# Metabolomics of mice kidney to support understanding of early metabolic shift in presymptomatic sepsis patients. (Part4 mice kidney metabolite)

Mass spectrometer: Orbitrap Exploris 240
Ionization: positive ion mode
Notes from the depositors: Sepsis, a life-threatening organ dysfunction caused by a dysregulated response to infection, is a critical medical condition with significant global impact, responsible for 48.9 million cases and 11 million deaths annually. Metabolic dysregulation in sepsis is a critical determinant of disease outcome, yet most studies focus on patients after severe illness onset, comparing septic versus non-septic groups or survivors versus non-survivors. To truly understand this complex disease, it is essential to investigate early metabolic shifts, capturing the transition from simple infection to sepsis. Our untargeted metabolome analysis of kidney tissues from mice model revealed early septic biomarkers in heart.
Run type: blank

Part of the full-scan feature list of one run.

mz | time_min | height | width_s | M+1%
399.134 | 6.74 | 1.5e5 | 3 | -
271.115 | 6.74 | 1.2e5 | 4 | -
169.134 | 6.74 | 4.7e4 | 5 | -
386.780 | 6.74 | 3.2e4 | 11 | -
231.086 | 6.74 | 3.2e4 | 5 | -
138.091 | 6.74 | 2.7e4 | 10 | -
97.040 | 6.74 | 2.7e4 | 75 | -
230.139 | 6.74 | 2.7e4 | 13 | -
81.053 | 6.74 | 2.6e4 | 12 | -
206.154 | 6.76 | 4.5e5 | 4 | 14
209.115 | 6.76 | 3.2e5 | 3 | -
123.117 | 6.76 | 3.2e5 | 3 | -
310.150 | 6.76 | 2.8e5 | 5 | 11
169.122 | 6.76 | 1.3e5 | 4 | -
190.086 | 6.76 | 3.6e4 | 11 | -
420.319 | 6.76 | 3.0e4 | 8 | -
145.967 | 6.76 | 2.8e4 | 7 | -
133.101 | 6.76 | 2.6e4 | 5 | -
460.275 | 6.77 | 2.4e5 | 3 | -
117.091 | 6.77 | 2.0e5 | 10 | -
293.123 | 6.77 | 1.9e5 | 5 | -
550.344 | 6.77 | 1.2e5 | 3 | -
331.079 | 6.77 | 9.3e4 | 5 | -
194.147 | 6.77 | 5.5e4 | 6 | -
216.123 | 6.77 | 3.7e4 | 3 | -
130.123 | 6.77 | 3.7e4 | 26 | -
175.133 | 6.77 | 3.6e4 | 8 | -
200.165 | 6.77 | 3.1e4 | 13 | -
134.081 | 6.77 | 3.1e4 | 79 | -
522.753 | 6.77 | 3.0e4 | 10 | -
185.128 | 6.77 | 2.8e4 | 49 | -
233.102 | 6.78 | 4.1e5 | 4 | -
311.686 | 6.78 | 1.3e5 | 3 | -
267.084 | 6.78 | 1.1e5 | 3 | -
622.365 | 6.78 | 1.0e5 | 3 | -
173.080 | 6.78 | 8.9e4 | 5 | -
276.116 | 6.78 | 8.8e4 | 5 | -
324.165 | 6.78 | 5.9e4 | 5 | -
227.091 | 6.78 | 5.1e4 | 5 | -
221.115 | 6.78 | 3.6e4 | 4 | -
198.112 | 6.78 | 3.1e4 | 6 | -
272.186 | 6.78 | 2.7e4 | 7 | -
402.270 | 6.79 | 1.1e5 | 3 | -
127.075 | 6.79 | 9.9e4 | 38 | -
91.054 | 6.79 | 5.8e4 | 5 | -
105.070 | 6.79 | 5.8e4 | 7 | -
148.973 | 6.79 | 4.6e4 | 79 | -
376.820 | 6.79 | 2.9e4 | 4 | -
193.143 | 6.80 | 4.5e5 | 5 | -
215.125 | 6.80 | 2.4e5 | 5 | -
88.021 | 6.80 | 1.9e5 | 3 | -
328.233 | 6.80 | 1.6e5 | 4 | -
400.218 | 6.80 | 1.3e5 | 3 | -
139.123 | 6.80 | 8.3e4 | 3 | -
239.175 | 6.80 | 6.0e4 | 4 | -
70.048 | 6.80 | 4.0e4 | 91 | -
188.093 | 6.81 | 2.3e5 | 4 | -
311.207 | 6.81 | 1.4e5 | 5 | -
297.217 | 6.81 | 1.1e5 | 3 | -
504.302 | 6.82 | 2.1e5 | 3 | -
350.217 | 6.82 | 1.7e5 | 3 | -
131.052 | 6.82 | 9.6e4 | 3 | -
594.370 | 6.82 | 9.6e4 | 3 | -
283.152 | 6.82 | 7.7e4 | 22 | -
201.123 | 6.82 | 3.0e4 | 73 | -
285.132 | 6.82 | 3.0e4 | 8 | -
271.227 | 6.82 | 2.8e4 | 79 | -
304.696 | 6.83 | 2.6e5 | 3 | 24
152.107 | 6.83 | 2.3e5 | 3 | -
142.123 | 6.83 | 2.1e5 | 3 | -
296.183 | 6.83 | 1.8e5 | 3 | -
135.080 | 6.83 | 1.7e5 | 3 | -
333.699 | 6.83 | 1.4e5 | 3 | -
342.212 | 6.83 | 1.0e5 | 3 | -
124.112 | 6.83 | 9.4e4 | 3 | -
371.215 | 6.83 | 7.8e4 | 3 | -
143.070 | 6.83 | 5.8e4 | 20 | -
274.165 | 6.83 | 5.4e4 | 3 | -
79.054 | 6.83 | 3.9e4 | 4 | -
431.778 | 6.83 | 3.6e4 | 83 | -
260.149 | 6.83 | 2.9e4 | 5 | -
212.127 | 6.83 | 2.9e4 | 10 | -
232.154 | 6.85 | 3.1e5 | 3 | -
153.091 | 6.85 | 2.9e5 | 7 | -
211.133 | 6.85 | 2.4e5 | 69 | -
125.096 | 6.85 | 2.3e5 | 18 | -
202.144 | 6.85 | 2.3e5 | 4 | -
214.144 | 6.85 | 1.8e5 | 3 | -
154.123 | 6.85 | 1.4e5 | 6 | -
203.128 | 6.85 | 1.2e5 | 4 | -
401.122 | 6.85 | 1.1e5 | 3 | -
254.137 | 6.85 | 8.7e4 | 3 | -
182.118 | 6.85 | 8.6e4 | 4 | -
231.123 | 6.85 | 7.2e4 | 3 | -
237.110 | 6.85 | 4.7e4 | 16 | -
256.079 | 6.85 | 3.9e4 | 3 | -
211.144 | 6.85 | 3.4e4 | 13 | -
191.107 | 6.85 | 3.0e4 | 9 | -
157.122 | 6.85 | 2.9e4 | 4 | -
446.296 | 6.86 | 9.7e4 | 3 | -
